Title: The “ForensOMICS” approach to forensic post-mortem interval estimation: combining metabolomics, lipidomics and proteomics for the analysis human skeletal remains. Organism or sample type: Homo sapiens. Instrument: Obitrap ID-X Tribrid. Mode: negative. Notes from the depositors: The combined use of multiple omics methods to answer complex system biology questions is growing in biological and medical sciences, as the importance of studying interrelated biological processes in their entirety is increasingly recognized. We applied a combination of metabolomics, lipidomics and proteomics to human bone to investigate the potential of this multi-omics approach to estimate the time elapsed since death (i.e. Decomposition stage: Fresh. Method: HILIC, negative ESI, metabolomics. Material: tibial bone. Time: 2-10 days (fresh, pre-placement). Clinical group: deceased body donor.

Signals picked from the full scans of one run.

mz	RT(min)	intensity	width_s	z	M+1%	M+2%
452.921	7.16	1.4e5	29	-	-	-
600.518	7.16	7.4e4	5	-	-	-
762.561	7.16	4.7e4	7	-	-	-
375.256	7.16	4.3e4	21	-	-	-
878.594	7.17	4.7e4	8	-	-	-
786.562	7.18	9.3e4	7	1	56	-
801.547	7.18	8.3e4	8	1	79	-
871.661	7.18	6.2e4	8	1	77	-
722.510	7.19	1.4e5	6	1	39	-
530.368	7.19	1.4e5	147	-	-	-
913.634	7.19	1.4e5	6	1	67	-
779.564	7.19	1.1e5	7	-	-	-
667.513	7.19	1.0e5	6	1	44	-
838.595	7.19	7.8e4	7	1	55	-
675.388	7.20	1.1e5	52	-	-	-
1065.777	7.20	4.5e4	20	-	-	-
981.622	7.21	4.5e4	8	1	68	-
767.565	7.22	1.4e5	5	-	-	-
891.652	7.22	1.1e5	23	1	63	-
748.526	7.22	6.7e4	5	1	39	-
854.589	7.22	5.5e4	6	-	-	-
857.647	7.22	5.5e4	17	-	-	-
442.892	7.22	3.6e4	32	-	-	-
781.616	7.23	1.5e5	5	1	62	-
789.585	7.23	1.3e5	8	-	-	-
730.327	7.23	5.4e4	9	-	-	-
536.197	7.23	4.5e4	26	-	-	-
509.350	7.24	8.7e4	53	-	-	-
466.301	7.24	4.9e4	12	-	-	-
753.585	7.24	4.9e4	6	1	48	-
605.334	7.24	4.1e4	13	-	-	-
650.866	7.24	3.8e4	32	-	-	-
906.665	7.24	3.6e4	6	-	-	-
781.544	7.25	4.8e4	4	1	73	-
636.479	7.26	1.1e5	6	1	37	-
772.374	7.26	8.6e4	13	1	63	-
607.503	7.26	7.8e4	6	-	-	-
790.589	7.26	6.6e4	6	-	-	-
649.371	7.26	5.7e4	35	-	-	-
767.528	7.26	4.9e4	5	-	-	-
463.326	7.26	4.5e4	33	-	-	-
525.369	7.26	4.5e4	6	-	-	-
612.388	7.26	3.7e4	28	-	-	-
777.586	7.27	1.6e5	6	1	51	-
809.640	7.27	1.5e5	5	-	-	-
761.516	7.27	1.0e5	6	1	61	-
875.618	7.27	9.0e4	7	-	-	-
863.619	7.27	5.3e4	9	1	44	-
671.500	7.27	4.4e4	13	-	-	-
687.430	7.27	4.2e4	14	-	-	-
374.905	7.27	4.0e4	33	-	-	-
683.311	7.27	4.0e4	9	-	-	-
683.543	7.28	1.0e5	8	1	46	-
488.322	7.28	3.6e4	25	-	-	-
712.480	7.29	1.2e5	5	1	46	-
666.490	7.29	9.1e4	5	1	38	-
741.549	7.29	7.4e4	5	1	45	-
552.497	7.29	6.2e4	4	1	39	-
637.514	7.29	5.0e4	4	-	-	-
495.360	7.29	4.0e4	20	-	-	-
412.121	7.29	3.9e4	12	-	-	-
615.493	7.30	1.7e5	5	1	39	-
809.611	7.30	1.4e5	6	1	54	-
876.622	7.30	6.0e4	8	-	-	-
831.584	7.30	4.6e4	4	-	-	-
477.342	7.30	3.9e4	47	-	-	-
763.528	7.30	3.9e4	4	-	-	-
439.282	7.31	5.9e4	13	-	-	-
877.550	7.31	3.6e4	10	-	-	-
481.329	7.33	2.0e5	52	1	34	37
901.636	7.33	8.3e4	5	1	44	-
517.298	7.33	4.8e4	29	-	-	-
787.531	7.33	4.6e4	6	-	-	-
788.578	7.34	1.1e5	6	-	-	-
727.534	7.34	4.9e4	5	-	-	-
565.444	7.34	4.5e4	5	-	-	-
888.663	7.34	3.9e4	14	-	-	-
946.703	7.35	1.6e5	29	-	-	-
934.645	7.35	1.1e5	5	-	-	-
889.634	7.35	9.6e4	10	-	-	-
839.621	7.35	4.0e4	5	-	-	-
618.471	7.35	3.6e4	3	-	-	-
798.425	7.35	3.6e4	8	-	-	-
777.547	7.36	1.3e5	5	-	-	-
594.508	7.36	1.1e5	6	1	44	-
790.549	7.36	1.1e5	5	-	-	-
862.646	7.36	9.8e4	5	-	-	-
726.385	7.36	7.4e4	31	-	-	-
955.605	7.36	6.1e4	6	1	58	-
857.536	7.36	5.3e4	11	-	-	-
914.680	7.36	4.3e4	15	-	-	-
904.693	7.36	3.7e4	10	-	-	-
559.344	7.37	1.6e5	32	-	-	-
563.429	7.37	1.4e5	5	1	39	-
814.595	7.37	5.5e4	6	1	40	-
904.502	7.37	5.1e4	3	1	36	-
845.534	7.37	4.9e4	5	-	-	-
898.507	7.37	3.9e4	3	-	-	-
768.529	7.38	1.7e5	5	1	46	39
982.518	7.38	1.4e5	5	1	47	-
